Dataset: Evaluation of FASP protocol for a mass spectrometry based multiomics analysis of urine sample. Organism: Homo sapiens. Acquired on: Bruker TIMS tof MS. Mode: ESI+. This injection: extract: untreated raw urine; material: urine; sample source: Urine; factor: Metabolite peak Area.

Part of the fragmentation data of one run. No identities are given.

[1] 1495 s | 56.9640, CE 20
{"mz": [42.5610],
 "y": [100]}

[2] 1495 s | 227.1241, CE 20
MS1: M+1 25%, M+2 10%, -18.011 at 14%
{"mz": [45.0327,50.0535,97.1003,150.9820],
 "y": [100,12,52,12]}

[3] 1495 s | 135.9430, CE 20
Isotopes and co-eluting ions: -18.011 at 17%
{"mz": [55.9336,94.0202,117.9898,128.8300],
 "y": [100,30,30,30]}

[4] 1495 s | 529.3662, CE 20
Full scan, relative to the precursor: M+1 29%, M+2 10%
{"mz": [45.0325,52.9372,133.0818,148.1603,173.0768,180.9744,209.1096,215.0375,223.9084,231.8110,256.0844,263.1141,297.1681,298.6980,312.0483,325.9543,342.8676,387.9397],
 "y": [100,6,23,6,15,6,27,6,6,6,6,6,21,6,6,6,6,6]}

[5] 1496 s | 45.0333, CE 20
{"mz": [42.9227],
 "y": [100]}

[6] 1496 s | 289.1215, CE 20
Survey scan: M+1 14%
{"mz": [41.0380,55.9343,58.9517,123.9289,204.1752,223.9649,229.0268,249.2268,274.2638,289.1249],
 "y": [81,66,13,13,13,13,13,13,13,100]}

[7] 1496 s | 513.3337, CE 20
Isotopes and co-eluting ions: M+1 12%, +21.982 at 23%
{"mz": [45.0320,66.0386,99.9949,121.9110,192.0840,197.2062,228.9745,243.1333,270.8749,294.2032,304.1308,322.8517,323.8352,357.7854,360.9279,370.1501,392.8563,498.1275],
 "y": [87,24,24,24,24,24,24,24,24,24,24,24,24,100,29,24,68,55]}

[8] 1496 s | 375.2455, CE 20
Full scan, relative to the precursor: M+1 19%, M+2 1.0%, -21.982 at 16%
{"mz": [41.0381,58.0788,93.9836,220.0074,229.9364,242.2763,250.2426,285.2121,321.2665,375.2444],
 "y": [14,3,3,3,15,3,3,3,3,100]}

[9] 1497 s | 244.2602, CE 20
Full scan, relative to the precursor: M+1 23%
{"mz": [52.9852,56.0780,57.0689,61.0395,97.9823,128.0161,157.1169,185.9475,192.1667,198.9759,212.1707,244.2598],
 "y": [6,6,100,27,6,6,6,23,6,6,6,34]}

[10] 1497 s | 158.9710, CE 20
{"mz": [54.4261,56.9412,61.2127,61.2644,78.7744,78.8288,86.1194,94.1391,108.7145,111.7176,115.3719,126.5991,131.5848],
 "y": [15,100,15,15,15,16,15,15,15,15,15,15,15]}

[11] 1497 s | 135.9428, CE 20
{"mz": [40.1178,40.3271,41.8748,46.4866,56.9618,64.0032,65.4142,69.3069,72.9359,80.0529,83.1267,86.4582,94.2077,109.9092,115.1930,115.7740,121.5191],
 "y": [14,14,14,14,100,14,14,14,59,61,14,14,14,14,14,14,14]}

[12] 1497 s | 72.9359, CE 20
{"mz": [42.0703,46.3688,49.4206,59.6221,60.2402],
 "y": [100,100,100,100,100]}

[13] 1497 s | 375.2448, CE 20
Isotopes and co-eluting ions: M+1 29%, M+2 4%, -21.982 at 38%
{"mz": [51.0222,63.0387,75.8900,81.8875,132.0323,170.8648,177.8754,183.8527,261.2410,303.8922,304.6957,321.2496,334.4078,355.2291,364.4270,367.3191,367.4155,375.2444],
 "y": [2,2,2,2,2,9,2,12,2,12,2,2,2,6,2,2,2,100]}

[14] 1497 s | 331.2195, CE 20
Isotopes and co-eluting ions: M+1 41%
{"mz": [55.9337,82.1067,100.9511,130.9750,132.9003,132.9675,145.0995,146.9403,148.9824,165.8973,190.9008,202.9866,208.9641,218.8387,274.0972,331.2211],
 "y": [28,8,28,72,29,35,29,8,39,29,8,8,8,8,8,100]}

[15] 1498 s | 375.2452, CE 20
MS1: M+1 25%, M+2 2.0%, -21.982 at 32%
{"mz": [43.9941,61.0388,90.9459,125.1303,145.9778,180.9216,189.9291,240.9058,243.8468,246.1028,254.9387,270.8387,271.9005,315.8735,337.6577,375.2453],
 "y": [3,31,3,3,3,3,3,12,6,3,3,3,12,4,3,100]}

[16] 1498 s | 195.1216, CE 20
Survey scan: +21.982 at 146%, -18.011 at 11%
{"mz": [45.0332,53.0379,55.0809,79.9449],
 "y": [100,72,13,13]}

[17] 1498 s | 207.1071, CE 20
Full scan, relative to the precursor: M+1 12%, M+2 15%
{"mz": [59.0481,63.9077,77.8814,94.9797,109.0327,129.9228,154.0313,179.7860,190.9958,197.7827],
 "y": [78,18,18,18,18,100,18,18,80,18]}

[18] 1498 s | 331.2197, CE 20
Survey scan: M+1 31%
{"mz": [45.0575,55.9340,57.0691,74.9512,105.9709,108.9176,130.9764,133.9066,148.9205,150.9746,198.9276,201.9686,208.9510,235.9948,241.9465,267.8645,288.0251,331.2185],
 "y": [6,12,100,44,43,21,63,29,25,27,15,13,17,12,41,21,21,56]}

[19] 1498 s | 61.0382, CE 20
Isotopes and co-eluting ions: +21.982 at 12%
{"mz": [40.9705,41.5256],
 "y": [100,100]}

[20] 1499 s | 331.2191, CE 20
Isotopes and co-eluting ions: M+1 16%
{"mz": [57.0693,120.9497,130.9758,132.9911,148.9225,148.9864,149.9291,163.9751,167.9150,169.0820,170.0016,184.8749,210.9702,214.9591,224.9727,226.9623,288.0298,314.0819],
 "y": [100,52,56,69,99,57,32,40,40,38,40,63,48,44,53,55,48,39]}

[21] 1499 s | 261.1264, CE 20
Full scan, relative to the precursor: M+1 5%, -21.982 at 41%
{"mz": [44.9920,44.9984,56.9939,88.8952,111.8522,112.9651,115.1188,128.9962,133.1725,140.1317,158.9386,200.1998,202.9617,261.1254],
 "y": [85,11,11,11,11,28,11,64,11,11,11,32,47,100]}

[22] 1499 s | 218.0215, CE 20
{"mz": [41.0379,42.9639,45.1103,46.6668,54.5990,54.9458,55.9438,56.9427,59.1304,60.2976,68.7780,72.9352,73.3310,88.9512,89.8073,101.0949,114.9820,159.9667],
 "y": [100,17,17,17,17,75,38,71,17,17,17,31,17,79,17,17,88,38]}

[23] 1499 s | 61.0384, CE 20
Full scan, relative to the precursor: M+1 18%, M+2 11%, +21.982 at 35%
{"mz": [44.0504],
 "y": [100]}

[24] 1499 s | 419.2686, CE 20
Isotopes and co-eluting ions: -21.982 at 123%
{"mz": [75.9927,92.8942,119.0987,142.0586,154.1718,219.9514,250.0090,254.0912,276.8311,293.2388,296.0203,302.9888,304.1034,317.8724,344.3564,377.8682,391.9465,419.2711],
 "y": [8,8,8,41,8,8,8,8,8,8,8,51,8,24,8,27,8,100]}

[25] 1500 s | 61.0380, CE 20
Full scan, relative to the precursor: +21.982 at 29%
{"mz": [43.9825,45.7586,49.7460,57.9519],
 "y": [100,8,8,8]}

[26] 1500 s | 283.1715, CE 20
{"mz": [45.0327,45.4288,48.7511,55.0530,57.0697,60.4796,63.4261,66.3583,76.7399,81.0278,82.3775,90.3921,90.9786,103.0553,114.0894,173.0728,222.0139,223.2414],
 "y": [100,8,3,47,36,3,3,3,3,3,3,3,10,6,16,16,18,14]}

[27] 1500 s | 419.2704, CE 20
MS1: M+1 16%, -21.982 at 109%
{"mz": [56.9642,63.8901,87.9803,109.9273,150.8372,177.9928,188.0474,196.0778,236.2809,257.9995,293.1282,311.2901,345.7812,384.9981,390.4264,390.7743,391.9185,419.2657],
 "y": [24,7,7,7,7,7,13,7,7,7,20,18,7,7,7,7,7,100]}

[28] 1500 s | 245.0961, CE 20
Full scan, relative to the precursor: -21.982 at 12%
{"mz": [112.9002,129.1156,133.9936,145.9626,159.9428,166.0548,167.8745,202.8970,220.9970,241.0985,245.0952],
 "y": [19,19,19,19,19,21,19,19,19,19,100]}

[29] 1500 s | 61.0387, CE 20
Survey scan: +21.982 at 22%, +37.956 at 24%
{"mz": [41.7874],
 "y": [100]}

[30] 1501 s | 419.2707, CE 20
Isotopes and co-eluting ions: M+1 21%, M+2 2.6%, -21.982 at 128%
{"mz": [159.8752,174.8157,198.8582,200.2016,228.9317,257.8752,289.0712,310.2020,328.2625,341.2278,356.2417,359.2667,378.0233,380.1532,391.8376,395.7050,419.2713],
 "y": [7,7,41,7,7,22,7,8,7,25,8,7,7,7,7,7,100]}

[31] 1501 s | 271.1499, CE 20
{"mz": [51.0458,98.0804,101.0444,123.9463,132.9093,133.9064,143.9532,150.9319,199.0424,208.0336,215.0560,215.9489,237.7570,254.2489],
 "y": [20,20,20,76,73,67,100,71,20,20,20,20,22,78]}

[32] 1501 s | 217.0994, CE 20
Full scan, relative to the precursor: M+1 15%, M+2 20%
{"mz": [53.9385,55.9334,56.9422,70.9617,78.9140,93.1004,114.9810,158.9687,176.9819,207.1459,217.1011],
 "y": [17,39,100,75,13,13,61,70,54,13,51]}

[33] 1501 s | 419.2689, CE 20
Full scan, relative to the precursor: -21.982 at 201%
{"mz": [56.8943,72.9116,158.9980,170.8197,178.0390,200.7669,216.9733,220.9970,230.0007,253.9760,257.8834,286.9592,299.7916,301.0932,305.9096,326.1530,334.8304,419.2715],
 "y": [6,6,6,6,6,6,6,6,6,6,6,28,22,6,6,6,6,100]}

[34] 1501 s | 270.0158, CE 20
{"mz": [45.0331,55.9344,91.0538,99.0447,156.8530,165.9640,166.9332,212.9774,226.0349,235.1251],
 "y": [100,68,12,12,12,55,74,12,12,12]}

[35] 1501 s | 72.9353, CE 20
{"mz": [51.1469,52.6882,55.9331,55.9396,56.4364],
 "y": [18,18,100,86,18]}

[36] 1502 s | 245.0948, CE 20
{"mz": [40.2074,44.0254,53.1719,61.4503,62.2897,63.4787,65.0283,80.6689,82.8418,85.3743,87.8197,94.1116,118.0513,128.9300,130.5663,133.5973,171.5641,227.2512],
 "y": [22,22,22,22,22,22,22,22,22,22,22,22,22,22,22,22,22,100]}

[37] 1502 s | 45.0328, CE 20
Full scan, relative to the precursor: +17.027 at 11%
{"mz": [41.4143,43.0175],
 "y": [22,100]}

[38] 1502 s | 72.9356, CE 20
{"mz": [44.9984,50.4803,55.9343,56.9336,63.3360,70.1337],
 "y": [18,18,100,41,18,18]}

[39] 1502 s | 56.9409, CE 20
{"mz": [40.1487,43.6902,44.9963,51.3776,53.5979],
 "y": [100,100,100,100,100]}

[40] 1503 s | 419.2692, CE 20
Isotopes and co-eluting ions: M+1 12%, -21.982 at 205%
{"mz": [69.0442,102.0120,104.9361,105.8656,114.9468,144.8104,146.8946,165.0194,191.2049,215.9746,242.8979,258.8282,265.8183,270.7560,270.7896,288.9670,318.9918,419.2686],
 "y": [6,6,6,6,6,6,6,6,6,22,31,6,6,6,6,6,21,100]}

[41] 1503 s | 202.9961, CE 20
{"mz": [72.9355,85.0798,115.0480,129.9489,144.9905,161.0474,182.9036],
 "y": [58,95,24,100,95,89,24]}

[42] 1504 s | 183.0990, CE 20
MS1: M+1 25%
{"mz": [42.9217,51.4565,54.2975,58.1723,64.5425,106.3318,106.5913,113.2345,119.5313,158.4476,160.2889,164.2450,180.9025],
 "y": [90,90,90,90,90,90,90,90,90,90,90,100,90]}

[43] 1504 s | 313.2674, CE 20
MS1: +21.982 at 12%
{"mz": [61.0385,89.0583,103.1279,127.8738,184.0592,222.0450,279.3262,297.9732],
 "y": [100,21,21,21,77,21,21,21]}

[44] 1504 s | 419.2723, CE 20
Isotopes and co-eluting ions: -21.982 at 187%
{"mz": [45.9396,116.9031,134.0191,158.9170,175.0734,227.8869,282.7568,283.9440,297.1653,322.0052,372.0151,417.1996,419.2750],
 "y": [18,18,18,67,18,69,18,69,18,82,18,18,100]}

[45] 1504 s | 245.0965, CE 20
{"mz": [57.0675,71.0823,98.0679,119.1330,146.8908,151.8078,163.1671,166.0062,245.0953],
 "y": [45,100,17,17,17,17,17,17,58]}

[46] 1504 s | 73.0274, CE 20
{"mz": [55.0786,55.9335,56.5557],
 "y": [19,100,19]}

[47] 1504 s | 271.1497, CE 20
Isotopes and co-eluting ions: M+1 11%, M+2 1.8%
{"mz": [45.0322,56.0560,62.9588,75.0748,100.0732,132.9010,140.9031,149.1548,166.9329,168.9184,182.8988,224.8973,254.2437],
 "y": [100,51,12,12,44,49,12,12,55,50,71,13,53]}

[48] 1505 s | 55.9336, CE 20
{"mz": [42.3092,44.7289,51.7094,55.9333],
 "y": [11,11,11,100]}

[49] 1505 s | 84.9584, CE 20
{"mz": [52.6540,59.5032,59.8554,71.5332,71.5864,78.1451,81.0533],
 "y": [100,100,100,100,100,100,100]}

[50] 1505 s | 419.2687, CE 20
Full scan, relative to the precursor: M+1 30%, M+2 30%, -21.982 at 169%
{"mz": [51.9051,122.0533,147.8409,158.9641,170.8485,176.1190,201.7993,213.9263,261.2158,286.7058,317.7775,359.2108,360.8891,366.8670,412.1044,419.2716],
 "y": [13,13,13,57,13,13,13,53,73,13,36,39,13,54,13,100]}

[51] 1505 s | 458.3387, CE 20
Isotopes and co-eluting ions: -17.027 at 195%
{"mz": [141.9011,147.1767,154.0449,176.9877,188.8580,205.8588,209.1134,223.8285,263.9305,308.8805,316.1791,321.9289,335.2511,344.1231,346.2314,367.8405,369.4428,406.1436],
 "y": [15,15,15,15,73,68,75,15,15,33,50,15,55,17,15,100,15,15]}

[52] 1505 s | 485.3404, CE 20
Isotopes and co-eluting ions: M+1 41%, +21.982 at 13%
{"mz": [43.9857,45.0327,54.9410,72.0884,73.0260,93.0685,129.0835,149.8640,168.0044,191.1028,233.8803,242.0334,245.1884,269.1698,347.9008,369.2045,372.8135,441.3146],
 "y": [15,100,15,83,53,47,15,15,78,20,53,47,58,67,63,67,72,42]}

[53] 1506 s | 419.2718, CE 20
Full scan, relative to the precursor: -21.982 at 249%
{"mz": [51.9388,85.0493,104.9200,117.0561,139.9904,140.9777,174.9194,198.2140,201.0877,255.2149,263.8181,338.1084,366.0670,373.2470,375.8203,405.1908,419.2735],
 "y": [34,11,10,10,10,10,77,10,10,10,28,10,10,47,32,10,100]}

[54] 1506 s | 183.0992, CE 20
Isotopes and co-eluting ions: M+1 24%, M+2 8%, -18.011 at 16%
{"mz": [42.6821,45.1588,45.5314,48.2105,53.5611,54.1239,58.6720,77.0127,89.7165,90.4190,98.2673,104.1423,126.5425,131.3811,170.1220],
 "y": [90,90,100,90,90,90,90,90,90,90,90,90,90,90,90]}

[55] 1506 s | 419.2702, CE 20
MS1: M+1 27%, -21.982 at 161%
{"mz": [101.9342,107.1405,124.9809,152.9253,193.0611,201.1278,216.0159,227.1516,250.9592,290.8642,329.1060,334.3791,338.8521,341.2340,349.2561,359.2097,365.8596,419.2682],
 "y": [9,9,9,9,9,9,9,9,9,38,9,9,33,24,9,31,9,100]}

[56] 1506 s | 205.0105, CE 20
{"mz": [56.9415,63.8901,134.0773,144.9903,154.9221,170.0277,174.8697,195.2467],
 "y": [100,18,18,76,18,18,18,18]}

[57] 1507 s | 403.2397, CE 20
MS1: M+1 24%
{"mz": [50.0235,76.0119,197.0429,200.8649,240.9111,248.0000,265.1781,269.2683,326.2211,350.8382,403.2378],
 "y": [27,27,27,70,97,27,27,27,27,27,100]}

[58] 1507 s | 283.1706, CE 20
{"mz": [42.5036,45.0328,46.3902,50.0146,50.5876,53.0025,55.0538,55.9328,57.0699,64.0334,69.0704,81.8903,86.8181,99.0979,116.4990,120.9467,185.1508,250.9267],
 "y": [4,100,4,4,4,22,19,9,31,4,15,4,4,4,5,22,28,27]}

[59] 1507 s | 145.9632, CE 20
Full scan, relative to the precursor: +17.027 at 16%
{"mz": [42.6349,58.7708,68.8693,91.4742,91.8113,96.9040,107.7890,112.6899,124.0654,124.3597,144.4135],
 "y": [100,100,100,100,100,100,100,100,100,100,100]}

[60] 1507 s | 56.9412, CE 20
{"mz": [40.3271,43.4184,49.4361],
 "y": [100,100,100]}
